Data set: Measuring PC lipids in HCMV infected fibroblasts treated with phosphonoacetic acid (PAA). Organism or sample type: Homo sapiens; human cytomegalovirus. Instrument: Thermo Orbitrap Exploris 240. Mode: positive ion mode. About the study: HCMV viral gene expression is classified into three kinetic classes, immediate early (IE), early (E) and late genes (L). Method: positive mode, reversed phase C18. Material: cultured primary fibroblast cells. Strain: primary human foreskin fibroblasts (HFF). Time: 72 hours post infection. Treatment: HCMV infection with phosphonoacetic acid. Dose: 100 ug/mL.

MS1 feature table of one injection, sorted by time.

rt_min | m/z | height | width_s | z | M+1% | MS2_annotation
8.64 | 827.7000 | 1.4e6 | 13 | 1 | 50 |
8.64 | 850.6531 | 1.4e6 | 5 | 1 | 50 |
8.64 | 722.6657 | 1.1e6 | 7 | 1 | 40 |
8.64 | 899.8019 | 1.0e6 | 5 | 1 | 66 |
8.64 | 885.7865 | 9.9e5 | 5 | 1 | 71 |
8.64 | 680.6188 | 8.8e5 | 7 | 1 | 53 |
8.68 | 842.6632 | 3.1e6 | 14 | 1 | 55 |
8.68 | 680.7027 | 2.5e6 | 5 | 1 | 49 |
8.68 | 634.6131 | 2.3e6 | 5 | 1 | 53 | Cer 41:2;O2, C41H79NO3 [M+H]+
8.68 | 838.7135 | 1.7e6 | 5 | 1 | 48 | HexCer 44:2;O2, C50H95NO8 [M+H]+
8.68 | 520.5086 | 1.6e6 | 5 | 1 | 37 | C34H66NO2+
8.68 | 652.6713 | 1.3e6 | 6 | 1 | 49 |
8.68 | 616.6023 | 1.1e6 | 6 | 1 | 49 | C41H78NO2+
8.69 | 593.5978 | 4.9e6 | 5 | 1 | 44 |
8.69 | 694.7183 | 3.9e6 | 5 | 1 | 49 |
8.69 | 860.6951 | 1.6e6 | 5 | 1 | 56 | C50H95NNaO8+
8.69 | 662.5718 | 1.3e6 | 6 | 1 | 50 | DG 38:4, C41H72O5 [M+NH4]+
8.72 | 784.6213 | 8.8e5 | 9 | 1 | 51 |
8.81 | 973.6564 | 1.1e6 | 12 | 1 | 63 |
8.81 | 802.6322 | 9.3e5 | 8 | 1 | 48 |
8.82 | 815.6999 | 2.6e7 | 12 | 1 | 54 | C47H95N2O6P [M+H]+
8.82 | 837.6818 | 4.4e6 | 11 | 1 | 49 | C47H95N2NaO6P+
8.84 | 622.6132 | 7.1e6 | 5 | 1 | 49 |
8.84 | 604.6025 | 4.2e6 | 5 | 1 | 43 |
8.84 | 723.7335 | 2.1e6 | 5 | 1 | 61 |
8.84 | 644.5949 | 1.5e6 | 5 | 1 | 43 |
8.84 | 868.6790 | 1.1e6 | 16 | 1 | 49 |
8.85 | 841.7156 | 3.2e6 | 13 | 1 | 59 | SM 44:2;O2, C49H97N2O6P [M+H]+
8.85 | 828.6474 | 1.4e6 | 7 | 1 | 61 |
8.85 | 709.7166 | 1.1e6 | 6 | 1 | 53 |
8.87 | 832.2402 | 1.3e6 | 5 | - | - |
8.87 | 833.2409 | 1.1e6 | 5 | 1 | 72 |
8.90 | 648.6287 | 3.1e7 | 6 | 1 | 48 |
8.90 | 630.6181 | 1.5e7 | 5 | 1 | 40 |
8.90 | 749.7493 | 9.6e6 | 6 | 1 | 57 |
8.90 | 670.6108 | 7.1e6 | 6 | 1 | 47 |
8.90 | 735.7337 | 5.3e6 | 5 | 1 | 55 |
8.90 | 721.7180 | 3.6e6 | 6 | 1 | 50 |
8.90 | 707.7024 | 3.3e6 | 6 | 1 | 47 |
8.90 | 692.6663 | 1.5e6 | 7 | 1 | 44 |
8.90 | 1060.8878 | 1.2e6 | 6 | 1 | 79 |
8.90 | 1318.2326 | 1.1e6 | 4 | 1 | 127 |
8.90 | 686.5848 | 1.0e6 | 6 | 1 | 54 |
9.00 | 664.5874 | 1.0e6 | 6 | 1 | 50 |
9.01 | 640.5873 | 2.0e6 | 6 | 1 | 38 | DG 36:1, C39H74O5 [M+NH4]+
9.01 | 674.6447 | 1.7e6 | 5 | 1 | 48 |
9.01 | 682.6344 | 1.1e6 | 6 | 1 | 39 |
9.01 | 724.6812 | 9.4e5 | 6 | 1 | 43 |
9.01 | 645.5428 | 9.1e5 | 6 | 1 | 42 |
9.06 | 650.6445 | 1.7e6 | 4 | 1 | 46 | C42H84NO3+
9.08 | 636.6288 | 1.9e6 | 5 | 1 | 46 |
9.08 | 862.7105 | 9.5e5 | 5 | 1 | 43 | C50H97NNaO8+
9.08 | 618.6180 | 9.2e5 | 6 | 1 | 49 | C41H80NO2+
9.13 | 662.6445 | 1.0e6 | 6 | 1 | 51 | Cer 43:2;O2, C43H83NO3 [M+H]+
9.17 | 870.6944 | 2.1e6 | 16 | 1 | 58 | C50H96NO8P [M+H]+
9.24 | 830.6630 | 1.4e6 | 6 | 1 | 47 | C47H93NO8P+
9.30 | 650.6443 | 2.1e7 | 5 | 1 | 48 |
9.30 | 632.6337 | 9.4e6 | 6 | 1 | 47 |
9.30 | 751.7650 | 6.6e6 | 5 | 1 | 54 |
9.30 | 672.6263 | 5.0e6 | 6 | 1 | 49 |
9.30 | 737.7492 | 3.8e6 | 5 | 1 | 50 |
9.30 | 709.7180 | 2.5e6 | 5 | 1 | 54 |
9.30 | 723.7336 | 2.3e6 | 6 | 1 | 50 |
9.30 | 694.6819 | 1.2e6 | 5 | 1 | 49 |
9.30 | 1062.9032 | 9.3e5 | 6 | 1 | 77 |
9.35 | 676.6602 | 3.3e6 | 6 | 1 | 50 |
9.35 | 658.6494 | 1.1e6 | 5 | 1 | 58 | C44H84NO2+
9.35 | 777.7808 | 9.6e5 | 6 | 1 | 55 |
9.64 | 872.7099 | 1.0e6 | 18 | 1 | 53 |
9.66 | 898.7256 | 1.6e6 | 20 | 1 | 62 |
9.75 | 678.6757 | 1.2e6 | 5 | 1 | 48 |
10.01 | 803.5432 | 1.0e6 | 246 | - | - |
10.15 | 900.7412 | 8.6e5 | 20 | 1 | 63 | C52H103NO8P+
10.59 | 1447.0364 | 9.8e5 | 10 | 1 | 96 |
11.25 | 880.7176 | 7.2e6 | 5 | 1 | 73 |
11.25 | 964.8113 | 2.7e6 | 5 | 1 | 66 |
11.25 | 922.7644 | 2.7e6 | 5 | 1 | 74 |
11.25 | 950.7955 | 2.2e6 | 5 | 1 | 81 |
11.25 | 936.7797 | 1.5e6 | 5 | 1 | 69 |
11.25 | 907.7286 | 8.9e5 | 5 | 1 | 56 |
11.25 | 863.6911 | 8.6e5 | 5 | 1 | 73 |
11.25 | 885.6728 | 8.5e5 | 5 | 1 | 58 |
11.34 | 794.7231 | 1.2e6 | 8 | 1 | 62 |
11.47 | 820.7386 | 1.5e6 | 10 | 1 | 62 | TG 48:2, C51H94O6 [M+NH4]+
11.58 | 846.7545 | 1.1e6 | 11 | 1 | 57 | TG 50:3, C53H96O6 [M+NH4]+
11.70 | 796.7388 | 2.1e6 | 5 | 1 | 54 | TG 46:0, C49H94O6 [M+NH4]+
11.70 | 880.8325 | 1.0e6 | 5 | 1 | 48 |
11.70 | 838.7860 | 9.0e5 | 5 | 1 | 60 |
11.73 | 719.5734 | 1.3e6 | 5 | 1 | 48 |
11.73 | 784.6964 | 1.0e6 | 5 | 1 | 60 |
11.74 | 714.6182 | 7.4e6 | 5 | 1 | 55 | CE 22:6, C49H76O2 [M+NH4]+
11.74 | 756.6653 | 2.4e6 | 5 | 1 | 58 |
11.74 | 798.7123 | 1.7e6 | 5 | 1 | 67 |
11.74 | 770.6810 | 1.3e6 | 5 | 1 | 67 |
11.79 | 822.7543 | 6.6e6 | 7 | 1 | 63 | TG 48:1, C51H96O6 [M+NH4]+
11.79 | 906.8479 | 2.7e6 | 7 | 1 | 72 | C57H112NO6+
11.79 | 864.8011 | 2.5e6 | 7 | 1 | 64 |
11.79 | 892.8308 | 2.0e6 | 9 | 1 | 56 |
11.79 | 878.8167 | 1.5e6 | 7 | 1 | 57 |
11.79 | 827.7096 | 1.1e6 | 7 | 1 | 53 | C51H96O6 [M+Na]+
11.81 | 640.6024 | 2.0e6 | 5 | 1 | 50 |
11.83 | 369.3515 | 1.0e7 | 6 | 1 | 29 | C27H45+
11.83 | 645.5579 | 2.4e6 | 6 | 1 | 45 |
11.83 | 682.6495 | 2.0e6 | 5 | 1 | 42 |
11.83 | 724.6964 | 1.1e6 | 6 | 1 | 54 |
11.83 | 1263.1713 | 9.8e5 | 4 | 1 | 89 |
11.84 | 690.6181 | 3.2e6 | 6 | 1 | 53 | CE 20:4, C47H76O2 [M+NH4]+
11.84 | 732.6651 | 1.2e6 | 6 | 1 | 52 |
11.84 | 774.7120 | 1.0e6 | 6 | 1 | 68 |
11.87 | 848.7700 | 9.2e6 | 9 | 1 | 57 | TG 50:2, C53H98O6 [M+NH4]+
11.87 | 853.7253 | 1.2e6 | 9 | 1 | 68 | C53H98O6 [M+Na]+
11.89 | 932.8635 | 3.9e6 | 9 | 1 | 68 |
11.89 | 904.8323 | 2.1e6 | 8 | 1 | 68 |
11.89 | 922.7856 | 9.9e5 | 7 | 1 | 71 |
11.91 | 890.8167 | 3.6e6 | 8 | 1 | 58 |
11.91 | 918.8477 | 2.7e6 | 9 | 1 | 59 |
11.92 | 716.6338 | 4.9e6 | 5 | 1 | 49 | CE 22:5, C49H78O2 [M+NH4]+
11.92 | 692.6339 | 1.7e6 | 5 | 1 | 60 |
11.92 | 758.6809 | 1.7e6 | 5 | 1 | 61 |
11.92 | 800.7276 | 1.2e6 | 5 | 1 | 58 |
11.92 | 772.6965 | 1.1e6 | 5 | 1 | 41 |
11.92 | 721.5893 | 9.6e5 | 5 | 1 | 62 |
11.92 | 786.7120 | 8.8e5 | 4 | 1 | 42 |
11.94 | 734.6810 | 1.0e6 | 5 | 1 | 53 |
11.95 | 666.6181 | 6.9e6 | 6 | 1 | 50 | C45H80NO2+
11.95 | 708.6651 | 3.6e6 | 7 | 1 | 44 |
11.95 | 750.7121 | 2.6e6 | 7 | 1 | 50 |
11.95 | 671.5736 | 2.2e6 | 6 | 1 | 52 |
11.95 | 898.7854 | 2.2e6 | 8 | 1 | 54 |
11.95 | 722.6808 | 1.8e6 | 7 | 1 | 50 |
11.95 | 736.6963 | 1.4e6 | 7 | 1 | 54 |
11.97 | 944.8637 | 1.4e6 | 10 | 1 | 81 |
11.99 | 874.7856 | 5.7e6 | 9 | 1 | 57 | TG 52:3, C55H100O6 [M+NH4]+
12.00 | 958.8792 | 2.3e6 | 10 | 1 | 68 |
12.00 | 916.8324 | 2.1e6 | 9 | 1 | 67 | C58H110NO6+
12.00 | 930.8478 | 1.3e6 | 10 | 1 | 70 |
12.00 | 836.7701 | 1.1e6 | 7 | 1 | 72 | TG 49:1, C52H98O6 [M+NH4]+
12.03 | 924.8013 | 2.0e6 | 7 | 1 | 60 | TG 56:6, C59H102O6 [M+NH4]+
12.07 | 716.6339 | 2.7e6 | 6 | 1 | 62 | CE 22:5, C49H78O2 [M+NH4]+
12.07 | 758.6808 | 1.1e6 | 5 | 1 | 60 |
12.08 | 862.7856 | 1.5e6 | 7 | 1 | 53 |
12.10 | 742.6497 | 9.9e5 | 5 | 1 | 58 | CE 24:6, C51H80O2 [M+NH4]+
12.11 | 984.8947 | 9.2e5 | 19 | - | - |
12.13 | 824.7700 | 5.2e6 | 5 | 1 | 52 |
12.13 | 908.8631 | 2.4e6 | 6 | 1 | 70 |
12.13 | 866.8171 | 2.1e6 | 5 | 1 | 65 |
12.13 | 894.8439 | 1.5e6 | 10 | 1 | 63 |
12.13 | 880.8322 | 1.4e6 | 5 | 1 | 58 |
12.19 | 734.6808 | 1.8e6 | 6 | 1 | 65 |
12.19 | 776.7280 | 1.5e6 | 9 | 1 | 63 |
12.21 | 934.8793 | 9.9e6 | 5 | 1 | 66 |
12.21 | 892.8325 | 6.3e6 | 6 | 1 | 69 |
12.21 | 692.6339 | 4.8e6 | 6 | 1 | 52 | CE 20:3, C47H78O2 [M+NH4]+
12.21 | 906.8482 | 4.1e6 | 6 | 1 | 64 |
12.21 | 748.6967 | 1.3e6 | 8 | 1 | 36 |
12.21 | 697.5894 | 1.1e6 | 6 | 1 | 55 |
12.21 | 871.7147 | 1.1e6 | 5 | 1 | 64 |
12.23 | 850.7856 | 2.3e7 | 5 | 1 | 60 |
12.23 | 920.8634 | 6.9e6 | 6 | 1 | 64 |
12.23 | 1267.2027 | 3.4e6 | 4 | 1 | 101 |
12.23 | 855.7410 | 3.2e6 | 5 | 1 | 60 |
12.23 | 647.5735 | 2.2e6 | 6 | 1 | 51 |
12.23 | 1272.1585 | 2.0e6 | 5 | 1 | 95 |
12.23 | 684.6651 | 1.7e6 | 5 | 1 | 55 |
12.23 | 642.6182 | 1.6e6 | 5 | 1 | 53 | CE 16:0, C43H76O2 [M+NH4]+
12.23 | 1250.1761 | 1.1e6 | 5 | - | - |
12.23 | 1897.7432 | 1.1e6 | 4 | 1 | 67 |
12.23 | 726.7116 | 1.0e6 | 5 | 1 | 63 |
12.24 | 718.6495 | 6.0e6 | 6 | 1 | 52 | CE 22:4, C49H80O2 [M+NH4]+
12.24 | 760.6967 | 1.4e6 | 5 | 1 | 43 |
12.26 | 723.6050 | 9.4e5 | 6 | 1 | 48 |
12.27 | 1293.2188 | 2.8e6 | 4 | 1 | 115 |
12.27 | 1298.1735 | 1.6e6 | 4 | 1 | 110 |
12.29 | 960.8950 | 1.1e7 | 7 | 1 | 74 |
12.29 | 946.8790 | 8.4e6 | 6 | 1 | 67 |
12.29 | 918.8481 | 5.7e6 | 7 | 1 | 69 |
12.29 | 932.8638 | 4.0e6 | 6 | 1 | 67 |
12.29 | 897.7305 | 1.7e6 | 5 | 1 | 42 |
12.31 | 668.6338 | 5.7e7 | 5 | 1 | 47 |
12.31 | 876.8012 | 3.4e7 | 6 | 1 | 64 | TG 52:2, C55H102O6 [M+NH4]+
12.31 | 673.5892 | 1.2e7 | 7 | 1 | 50 |
12.31 | 752.7278 | 5.8e6 | 7 | 1 | 60 |
12.31 | 1019.9512 | 4.8e6 | 5 | 1 | 67 |
12.31 | 724.6965 | 4.8e6 | 7 | 1 | 60 |
12.31 | 881.7564 | 4.5e6 | 7 | 1 | 56 | C55H102O6 [M+Na]+
12.31 | 738.7121 | 3.8e6 | 7 | 1 | 55 |
12.31 | 689.5629 | 3.1e6 | 5 | 1 | 36 |
12.31 | 900.8010 | 2.4e6 | 18 | 1 | 53 |
12.31 | 1974.7876 | 2.1e6 | 6 | 1 | 156 |
12.31 | 1302.2071 | 1.8e6 | 5 | 1 | 128 |
12.31 | 386.3783 | 1.4e6 | 5 | 1 | 31 | C27H48N+
12.31 | 1340.1640 | 1.2e6 | 5 | 1 | 85 |
12.32 | 369.3515 | 1.3e8 | 5 | 1 | 29 | C27H45+
12.32 | 1319.2341 | 3.4e7 | 5 | 1 | 96 |
12.32 | 478.3889 | 2.6e7 | 619 | 1 | 32 | C29H52NO4+
12.32 | 710.6808 | 1.1e7 | 7 | 1 | 53 |
12.32 | 1324.1895 | 1.1e7 | 5 | 1 | 103 |
12.32 | 494.4111 | 2.0e6 | 616 | 1 | 17 |
12.32 | 1063.8661 | 1.0e6 | 8 | - | - |
12.35 | 706.6495 | 1.0e6 | 4 | 1 | 41 | CE 21:3, C48H80O2 [M+NH4]+
12.37 | 902.8168 | 1.2e7 | 8 | 1 | 67 | TG 54:3, C57H104O6 [M+NH4]+
12.37 | 907.7717 | 1.6e6 | 7 | 1 | 69 |
12.39 | 986.9106 | 4.5e6 | 8 | 1 | 81 |
12.39 | 944.8636 | 3.9e6 | 7 | 1 | 64 |
12.39 | 972.8949 | 3.2e6 | 8 | 1 | 74 |
12.39 | 926.8166 | 2.7e6 | 12 | 1 | 71 | TG 56:5, C59H104O6 [M+NH4]+
12.39 | 958.8792 | 2.5e6 | 7 | 1 | 56 |
12.39 | 1010.9104 | 1.1e6 | 8 | 1 | 64 |
12.40 | 744.6651 | 1.9e6 | 6 | 1 | 51 | CE 24:5, C51H82O2 [M+NH4]+
12.43 | 694.6495 | 8.1e6 | 6 | 1 | 53 | C47H84NO2+
12.43 | 736.6965 | 3.4e6 | 7 | 1 | 58 |
12.43 | 699.6049 | 2.1e6 | 6 | 1 | 47 | C47H80O2 [M+Na]+
12.43 | 864.8012 | 1.3e6 | 9 | 1 | 57 | TG 51:1, C54H102O6 [M+NH4]+
12.43 | 952.8323 | 1.0e6 | 11 | 1 | 68 | TG 58:6, C61H106O6 [M+NH4]+
12.45 | 778.7435 | 2.4e6 | 6 | 1 | 57 |
12.45 | 750.7120 | 1.8e6 | 7 | 1 | 52 |
12.45 | 764.7277 | 1.2e6 | 7 | 1 | 74 |
12.50 | 890.8169 | 1.5e6 | 8 | 1 | 63 | TG 53:2, C56H104O6 [M+NH4]+
12.56 | 852.8013 | 4.1e6 | 6 | 1 | 56 |
12.56 | 936.8942 | 2.1e6 | 7 | 1 | 69 |
12.56 | 928.8323 | 1.6e6 | 18 | 1 | 76 | TG 56:4, C59H106O6 [M+NH4]+
12.56 | 894.8482 | 1.6e6 | 6 | 1 | 57 |
12.56 | 922.8753 | 1.3e6 | 10 | 1 | 56 |
12.56 | 908.8639 | 1.1e6 | 6 | 1 | 60 |
12.59 | 720.6652 | 3.6e6 | 6 | 1 | 53 | CE 22:3, C49H82O2 [M+NH4]+
12.59 | 762.7122 | 1.8e6 | 6 | 1 | 58 |
12.59 | 804.7591 | 1.2e6 | 6 | 1 | 57 |
12.59 | 776.7278 | 8.9e5 | 6 | 1 | 68 |
12.63 | 878.8169 | 1.1e7 | 7 | 1 | 62 | TG 52:1, C55H104O6 [M+NH4]+
12.63 | 962.9104 | 5.2e6 | 6 | 1 | 67 |
12.63 | 920.8638 | 4.7e6 | 6 | 1 | 69 |
12.63 | 934.8795 | 2.8e6 | 7 | 1 | 70 |
12.64 | 948.8942 | 3.1e6 | 6 | 1 | 73 |
12.64 | 883.7722 | 1.3e6 | 7 | 1 | 57 | C55H104O6 [M+Na]+
12.69 | 954.8479 | 1.0e6 | 10 | 1 | 76 | TG 58:5, C61H108O6 [M+NH4]+
12.71 | 988.9262 | 4.5e6 | 7 | 1 | 76 |
12.71 | 946.8793 | 3.3e6 | 7 | 1 | 79 |
12.71 | 960.8949 | 2.2e6 | 7 | 1 | 67 |
12.71 | 746.6807 | 1.7e6 | 7 | 1 | 56 | CE 24:4, C51H84O2 [M+NH4]+
12.72 | 904.8325 | 1.1e7 | 7 | 1 | 63 |
12.72 | 974.9106 | 3.2e6 | 7 | 1 | 72 |
12.72 | 675.6049 | 1.7e6 | 5 | 1 | 44 |
12.72 | 909.7879 | 1.6e6 | 6 | 1 | 65 | C57H106NaO6+
12.72 | 712.6965 | 1.5e6 | 5 | 1 | 41 |
12.72 | 1323.2652 | 1.3e6 | 4 | 1 | 109 |
12.74 | 369.3515 | 1.2e7 | 8 | 1 | 29 | C27H45+
12.76 | 1349.2806 | 1.0e6 | 4 | 1 | 85 |
12.79 | 696.6652 | 6.4e6 | 5 | 1 | 53 |
12.79 | 738.7122 | 3.2e6 | 6 | 1 | 55 |
12.79 | 701.6206 | 2.6e6 | 6 | 1 | 54 |
12.79 | 930.8480 | 2.6e6 | 9 | 1 | 72 |
12.79 | 780.7592 | 2.1e6 | 6 | 1 | 64 |
12.79 | 752.7279 | 1.8e6 | 6 | 1 | 61 |
12.79 | 766.7435 | 1.4e6 | 6 | 1 | 54 |
12.79 | 1375.2969 | 1.2e6 | 4 | 1 | 93 |
12.79 | 1014.9417 | 1.2e6 | 9 | 1 | 70 |
12.79 | 972.8948 | 8.7e5 | 10 | 1 | 80 |
12.84 | 772.6966 | 1.3e6 | 5 | 1 | 56 |
12.90 | 722.6808 | 1.8e6 | 7 | 1 | 51 | CE 22:2, C49H84O2 [M+NH4]+
12.96 | 880.8326 | 1.4e6 | 7 | 1 | 62 | TG 52:0, C55H106O6 [M+NH4]+
13.03 | 948.8951 | 1.6e6 | 6 | 1 | 67 |
13.04 | 906.8481 | 3.3e6 | 6 | 1 | 65 | TG 54:1, C57H108O6 [M+NH4]+
13.04 | 748.6965 | 2.9e6 | 6 | 1 | 59 | CE 24:3, C51H86O2 [M+NH4]+
13.04 | 990.9417 | 1.6e6 | 6 | 1 | 70 |
13.04 | 790.7435 | 1.3e6 | 6 | 1 | 51 |
13.04 | 832.7902 | 1.1e6 | 6 | 1 | 45 |
13.04 | 962.9109 | 1.0e6 | 6 | 1 | 51 |
13.04 | 976.9254 | 9.7e5 | 7 | 1 | 70 |
13.11 | 932.8637 | 2.0e6 | 8 | 1 | 73 | TG 56:2, C59H110O6 [M+NH4]+
13.11 | 974.9107 | 8.8e5 | 8 | 1 | 69 |
13.11 | 1016.9576 | 8.7e5 | 8 | 1 | 82 |
13.16 | 774.7122 | 1.5e6 | 7 | 1 | 57 |
13.19 | 958.8791 | 9.8e5 | 9 | 1 | 68 | TG 58:3, C61H112O6 [M+NH4]+
13.24 | 369.3516 | 3.4e6 | 7 | 1 | 32 | C27H45+
13.25 | 724.6965 | 2.4e6 | 6 | 1 | 55 | CE 22:1, C49H86O2 [M+NH4]+
13.25 | 766.7434 | 1.3e6 | 6 | 1 | 68 |
13.25 | 729.6519 | 1.1e6 | 5 | 1 | 50 |
13.25 | 808.7903 | 1.0e6 | 6 | 1 | 67 |
13.35 | 750.7122 | 1.9e6 | 6 | 1 | 50 |
13.43 | 934.8795 | 1.2e6 | 7 | 1 | 66 |
13.48 | 776.7279 | 3.2e6 | 6 | 1 | 59 |
13.48 | 960.8951 | 2.1e6 | 7 | 1 | 67 |
13.48 | 818.7748 | 1.2e6 | 5 | 1 | 68 |
13.48 | 1044.9889 | 9.3e5 | 7 | 1 | 71 |
13.48 | 860.8215 | 9.1e5 | 6 | 1 | 59 |
13.54 | 986.9106 | 1.3e6 | 7 | 1 | 76 | TG 60:3, C63H116O6 [M+NH4]+
13.69 | 369.3516 | 6.8e6 | 6 | 1 | 30 | C27H45+
13.69 | 752.7278 | 6.5e6 | 6 | 1 | 53 | C51H94NO2+
13.69 | 794.7747 | 3.7e6 | 6 | 1 | 57 |
13.69 | 836.8216 | 2.7e6 | 6 | 1 | 59 |
13.69 | 757.6832 | 2.2e6 | 6 | 1 | 52 |
13.69 | 808.7903 | 1.7e6 | 6 | 1 | 73 |
13.69 | 822.8058 | 1.7e6 | 5 | 1 | 52 |
13.75 | 778.7434 | 2.0e6 | 7 | 1 | 66 |
13.77 | 820.7904 | 9.1e5 | 6 | 1 | 66 |
13.82 | 962.9107 | 1.5e6 | 8 | 1 | 71 | TG 58:1, C61H116O6 [M+NH4]+
13.85 | 988.9263 | 2.5e6 | 7 | 1 | 71 | TG 60:2, C63H118O6 [M+NH4]+
13.85 | 1073.0203 | 1.2e6 | 7 | 1 | 75 |
13.85 | 1059.0044 | 8.6e5 | 8 | 1 | 58 |
13.86 | 1030.9733 | 9.6e5 | 7 | 1 | 75 |
13.91 | 1014.9419 | 1.1e6 | 7 | 1 | 74 | TG 62:3, C65H120O6 [M+NH4]+
14.10 | 369.3516 | 7.0e6 | 6 | 1 | 32 | C27H45+
14.10 | 780.7591 | 7.0e6 | 5 | 1 | 63 |
14.10 | 822.8059 | 3.6e6 | 6 | 1 | 63 |
14.10 | 864.8529 | 2.7e6 | 6 | 1 | 67 |
14.10 | 785.7145 | 2.0e6 | 6 | 1 | 45 |
14.10 | 836.8215 | 1.7e6 | 6 | 1 | 81 |
14.10 | 850.8372 | 1.5e6 | 6 | 1 | 55 |
14.17 | 990.9420 | 1.5e6 | 7 | 1 | 70 | TG 60:1, C63H120O6 [M+NH4]+
14.22 | 1016.9577 | 1.1e6 | 7 | 1 | 73 | TG 62:2, C65H122O6 [M+NH4]+
14.23 | 209.2012 | 1.6e6 | 769 | - | - | C13H25N2+
14.49 | 369.3516 | 2.6e6 | 6 | 1 | 24 |
14.51 | 808.7905 | 1.2e6 | 6 | 1 | 62 |
17.82 | 256.1842 | 2.4e6 | 830 | - | - |
19.05 | 296.2154 | 1.1e6 | 587 | - | - | C16H30N3S+
21.73 | 513.8424 | 1.3e6 | 93 | - | - |
21.86 | 564.3588 | 8.6e5 | 5 | 1 | 19 | C24H54NO13+
22.02 | 413.2662 | 6.0e6 | 22 | 1 | 28 |
22.14 | 429.2401 | 1.8e6 | 19 | 1 | 27 |
22.31 | 760.5852 | 1.5e6 | 4 | 1 | 49 | PC 34:1, C42H82NO8P [M+H]+
22.98 | 760.5853 | 1.2e6 | 4 | 1 | 48 |
27.04 | 256.2634 | 2.2e7 | 19 | 1 | 16 |
27.22 | 284.2947 | 1.7e7 | 14 | - | - |
27.28 | 285.2980 | 3.1e6 | 14 | - | - |
27.31 | 209.2012 | 9.1e5 | 68 | 1 | 20 |
27.41 | 338.3417 | 5.0e6 | 14 | 1 | 28 |
27.47 | 279.1590 | 8.8e6 | 12 | 1 | 20 |
27.49 | 391.2843 | 1.7e8 | 13 | 1 | 26 |
27.49 | 478.3889 | 5.6e7 | 17 | 1 | 31 | C29H52NO4+
27.49 | 450.3577 | 4.4e7 | 17 | 1 | 29 | C27H48NO4+
27.49 | 464.3732 | 3.0e7 | 17 | 1 | 27 | C28H50NO4+
27.49 | 803.5430 | 2.9e7 | 12 | 1 | 52 |
27.49 | 413.2662 | 2.7e7 | 19 | 1 | 27 |
27.49 | 429.2401 | 7.9e6 | 15 | 1 | 26 |
27.49 | 435.3216 | 4.2e6 | 16 | - | - |
27.50 | 798.5877 | 6.5e6 | 12 | 1 | 63 |
27.50 | 819.5169 | 3.0e6 | 12 | 1 | 50 |
27.52 | 492.4045 | 6.7e7 | 18 | 1 | 32 | C30H54NO4+
27.52 | 371.3155 | 2.6e6 | 11 | - | - | C22H43O4+
27.54 | 480.3955 | 2.6e6 | 18 | - | - |
27.54 | 506.3838 | 1.7e6 | 18 | 1 | 42 |
27.54 | 256.1842 | 1.4e6 | 78 | - | - |
27.54 | 261.1484 | 1.3e6 | 15 | - | - |
27.54 | 436.3252 | 1.3e6 | 10 | - | - |
27.60 | 576.4173 | 1.4e6 | 8 | 1 | 35 |
27.60 | 489.3126 | 1.2e6 | 9 | 1 | 32 | C29H46O4P+
27.62 | 590.4330 | 1.9e6 | 9 | 1 | 34 |
27.71 | 366.3730 | 4.3e6 | 10 | 1 | 23 |
28.33 | 513.8425 | 3.1e6 | 3 | 1 | 16 |
28.33 | 467.8371 | 1.9e6 | 3 | - | - |
28.33 | 485.8114 | 1.8e6 | 4 | - | - |
28.33 | 471.7958 | 1.5e6 | 4 | - | - |
28.33 | 481.8892 | 1.1e6 | 4 | - | - |
28.33 | 439.8059 | 9.9e5 | 4 | - | - |
28.33 | 453.7850 | 9.7e5 | 5 | - | - |
28.33 | 453.8580 | 9.4e5 | 4 | - | - |
